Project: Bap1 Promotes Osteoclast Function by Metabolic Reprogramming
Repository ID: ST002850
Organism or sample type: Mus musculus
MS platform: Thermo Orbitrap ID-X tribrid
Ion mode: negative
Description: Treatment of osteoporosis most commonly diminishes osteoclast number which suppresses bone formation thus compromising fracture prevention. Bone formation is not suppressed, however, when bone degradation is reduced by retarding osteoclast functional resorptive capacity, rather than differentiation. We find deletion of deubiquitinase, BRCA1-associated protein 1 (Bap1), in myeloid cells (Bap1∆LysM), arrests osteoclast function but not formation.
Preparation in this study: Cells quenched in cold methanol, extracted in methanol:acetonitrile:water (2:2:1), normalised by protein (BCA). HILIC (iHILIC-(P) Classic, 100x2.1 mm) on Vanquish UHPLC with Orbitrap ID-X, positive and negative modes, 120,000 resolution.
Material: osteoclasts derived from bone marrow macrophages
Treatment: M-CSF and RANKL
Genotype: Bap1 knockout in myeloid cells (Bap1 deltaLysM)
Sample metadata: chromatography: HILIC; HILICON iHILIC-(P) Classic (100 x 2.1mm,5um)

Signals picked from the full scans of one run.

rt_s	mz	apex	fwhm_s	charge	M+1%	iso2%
319	514.913	4.9e3	12	-	-	-
321	309.103	1.2e4	7	-	-	-
321	351.069	1.1e4	12	-	-	-
321	110.991	5.5e3	10	-	-	-
321	143.556	4.5e3	12	-	-	-
321	343.995	3.4e3	9	-	-	-
322	291.049	3.7e4	7	-	-	-
322	188.963	2.9e4	16	-	-	-
322	143.035	2.5e4	7	-	-	-
322	83.025	2.3e4	10	-	-	-
322	113.024	2.2e4	7	-	-	-
322	162.045	1.0e4	9	-	-	-
322	481.083	7.8e3	10	-	-	-
322	190.018	7.7e3	5	-	-	-
322	355.234	7.0e3	12	-	-	-
322	342.912	6.8e3	16	-	-	-
322	362.103	4.1e3	21	-	-	-
322	325.097	4.0e3	9	-	-	-
322	284.941	3.2e3	14	-	-	-
322	170.952	2.5e3	14	-	-	-
324	101.024	3.9e4	10	-	-	-
324	179.056	1.7e4	7	-	-	-
324	168.007	1.4e4	9	-	-	-
324	71.014	1.4e4	12	-	-	-
324	272.089	1.2e4	9	-	-	-
324	369.087	1.1e4	9	-	-	-
324	334.070	1.1e4	10	-	-	-
324	333.067	6.1e3	9	-	-	-
324	373.193	4.8e3	12	-	-	-
324	400.257	4.2e3	7	-	-	-
324	167.046	3.0e3	9	-	-	-
326	643.382	5.6e3	9	-	-	-
326	361.014	5.4e3	12	-	-	-
328	486.026	1.2e4	9	-	-	-
328	486.032	1.1e4	7	-	-	-
328	736.051	6.0e3	12	-	-	-
328	335.094	3.6e3	12	-	-	-
329	488.116	1.6e4	12	-	-	-
329	85.029	1.6e4	12	-	-	-
329	363.099	1.1e4	10	-	-	-
329	611.047	1.1e4	9	-	-	-
329	736.064	7.5e3	7	-	-	-
329	81.962	4.8e3	14	-	-	-
329	93.973	2.1e3	12	-	-	-
331	488.109	1.3e4	10	-	-	-
331	363.096	1.2e4	9	-	-	-
331	123.999	1.1e4	14	-	-	-
331	173.093	1.0e4	16	-	-	-
331	374.035	7.8e3	10	-	-	-
331	123.974	6.9e3	10	-	-	-
331	69.342	6.8e3	10	-	-	-
331	503.047	6.3e3	9	-	-	-
331	128.007	5.8e3	12	-	-	-
331	124.026	5.0e3	10	-	-	-
331	364.090	4.3e3	9	-	-	-
331	646.052	4.0e3	10	-	-	-
331	123.986	3.1e3	9	-	-	-
331	490.111	2.1e3	7	-	-	-
333	625.064	2.9e4	9	-	-	-
333	308.100	1.4e4	9	-	-	-
333	250.021	1.0e4	7	-	-	-
333	69.342	7.2e3	7	-	-	-
333	124.422	4.9e3	12	-	-	-
333	753.066	4.0e3	10	-	-	-
333	83.233	3.4e3	7	-	-	-
333	83.232	2.6e3	7	-	-	-
335	626.056	3.5e4	10	-	-	-
335	69.341	1.2e4	9	-	-	-
335	374.038	1.1e4	14	-	-	-
335	296.099	7.3e3	7	-	-	-
335	123.595	4.7e3	14	-	-	-
335	69.341	3.6e3	10	-	-	-
335	123.981	3.2e3	12	-	-	-
336	79.957	2.9e4	9	-	-	-
336	83.025	1.8e4	16	-	-	-
336	874.101	1.7e4	7	-	-	-
336	108.977	3.9e3	12	-	-	-
336	91.023	3.2e3	16	-	-	-
336	80.957	2.9e3	12	-	-	-
338	521.030	6.0e3	14	-	-	-
338	507.152	5.6e3	12	-	-	-
338	123.995	4.0e3	14	-	-	-
340	179.056	3.8e4	7	1	17	-
340	846.118	2.9e4	8	-	-	-
340	93.009	2.9e4	9	-	-	-
340	271.004	2.7e4	17	-	-	-
340	171.041	1.6e4	12	-	-	-
340	124.013	1.5e4	19	-	-	-
340	164.000	8.5e3	22	-	-	-
340	335.096	6.7e3	10	-	-	-
340	286.060	3.5e3	14	-	-	-
340	94.030	3.3e3	41	-	-	-
341	304.071	4.0e4	8	-	-	-
341	346.066	3.7e4	10	-	-	-
341	126.011	3.5e4	8	-	-	-
341	74.025	2.5e4	34	-	-	-
341	91.030	2.2e4	52	-	-	-
341	493.053	1.3e4	8	-	-	-
341	222.062	1.1e4	8	-	-	-
341	598.083	1.1e4	7	-	-	-
341	100.986	1.1e4	14	-	-	-
341	330.077	1.0e4	8	-	-	-
341	148.040	9.6e3	59	-	-	-
341	187.098	8.7e3	14	-	-	-
341	97.041	7.7e3	19	-	-	-
341	207.990	7.4e3	8	-	-	-
341	68.014	7.0e3	14	-	-	-
341	135.045	6.7e3	26	-	-	-
341	166.062	5.6e3	12	-	-	-
341	618.066	5.2e3	12	-	-	-
341	139.051	4.9e3	22	-	-	-
341	269.213	4.5e3	19	-	-	-
341	120.057	4.4e3	31	-	-	-
341	159.066	4.2e3	29	-	-	-
341	157.051	3.9e3	14	-	-	-
341	146.025	3.6e3	27	-	-	-
341	155.071	3.3e3	7	-	-	-
343	145.051	4.3e4	10	-	-	-
343	96.970	4.0e4	5	-	-	-
343	112.052	3.4e4	17	-	-	-
343	78.959	2.7e4	19	-	-	-
343	161.045	2.6e4	14	-	-	-
343	75.009	2.5e4	10	-	-	-
343	293.176	2.4e4	12	1	32	-
343	116.035	2.2e4	15	-	-	-
343	173.495	2.2e4	22	-	-	-
343	215.033	1.9e4	8	-	-	-
343	458.049	1.9e4	8	-	-	-
343	281.249	1.7e4	12	1	16	-
343	86.515	1.7e4	8	-	-	-
343	98.967	1.7e4	14	-	-	-
343	119.035	1.6e4	10	-	-	-
343	86.514	1.4e4	10	-	-	-
343	162.982	1.4e4	56	-	-	-
343	239.077	1.2e4	8	-	-	-
343	175.047	1.1e4	8	-	-	-
343	227.202	1.0e4	15	-	-	-
343	314.056	1.0e4	10	-	-	-
343	121.029	9.7e3	17	-	-	-
343	279.233	9.4e3	15	-	-	-
343	157.123	8.7e3	12	-	-	-
343	109.041	7.8e3	14	-	-	-
343	92.025	7.5e3	31	-	-	-
343	260.024	7.2e3	12	-	-	-
343	253.217	6.5e3	22	-	-	-
343	154.947	6.5e3	14	-	-	-
343	73.029	6.4e3	14	-	-	-
343	132.030	6.3e3	8	-	-	-
343	270.813	5.6e3	8	-	-	-
343	149.046	5.4e3	10	-	-	-
343	269.249	5.4e3	10	-	-	-
343	185.082	5.4e3	8	-	-	-
343	86.025	5.3e3	10	-	-	-
343	118.041	5.2e3	29	-	-	-
343	211.001	4.9e3	8	-	-	-
343	116.025	4.7e3	34	-	-	-
343	74.991	4.4e3	15	-	-	-
343	84.009	4.2e3	22	-	-	-
343	205.160	4.2e3	17	-	-	-
343	225.062	3.6e3	8	-	-	-
343	465.120	3.3e3	15	-	-	-
345	123.902	3.6e4	27	-	-	-
345	155.002	2.9e4	17	-	-	-
345	143.035	2.8e4	14	-	-	-
345	368.037	2.8e4	8	-	-	-
345	95.980	2.5e4	20	1	14	-
345	87.009	2.2e4	15	-	-	-
345	96.977	1.8e4	15	-	-	-
345	71.014	1.8e4	12	-	-	-
345	346.078	1.6e4	8	-	-	-
345	293.045	1.3e4	8	-	-	-
345	796.173	1.2e4	7	-	-	-
345	266.088	1.1e4	8	-	-	-
345	424.033	9.3e3	8	-	-	-
345	246.017	9.2e3	8	-	-	-
345	91.040	9.1e3	15	-	-	-
345	225.999	8.8e3	10	-	-	-
345	132.868	8.2e3	8	-	-	-
345	77.014	7.6e3	10	-	-	-
345	237.125	7.5e3	15	-	-	-
345	175.025	7.1e3	8	-	-	-
345	119.025	6.2e3	26	-	-	-
345	144.067	4.8e3	24	-	-	-
345	156.066	4.4e3	17	-	-	-
345	297.243	4.4e3	10	-	-	-
345	125.024	4.2e3	17	-	-	-
345	346.102	4.1e3	8	-	-	-
345	138.031	4.0e3	10	-	-	-
345	169.098	3.4e3	24	-	-	-
345	135.971	3.2e3	12	-	-	-
345	465.122	2.9e3	14	-	-	-
346	76.970	3.2e4	32	-	-	-
346	130.051	3.0e4	10	-	-	-
346	80.965	1.8e4	52	-	-	-
346	173.497	1.7e4	19	-	-	-
346	116.929	1.6e4	7	-	-	-
346	174.957	7.4e3	12	-	-	-
346	241.217	5.8e3	20	-	-	-
346	218.067	5.8e3	7	-	-	-
346	171.103	5.6e3	22	-	-	-
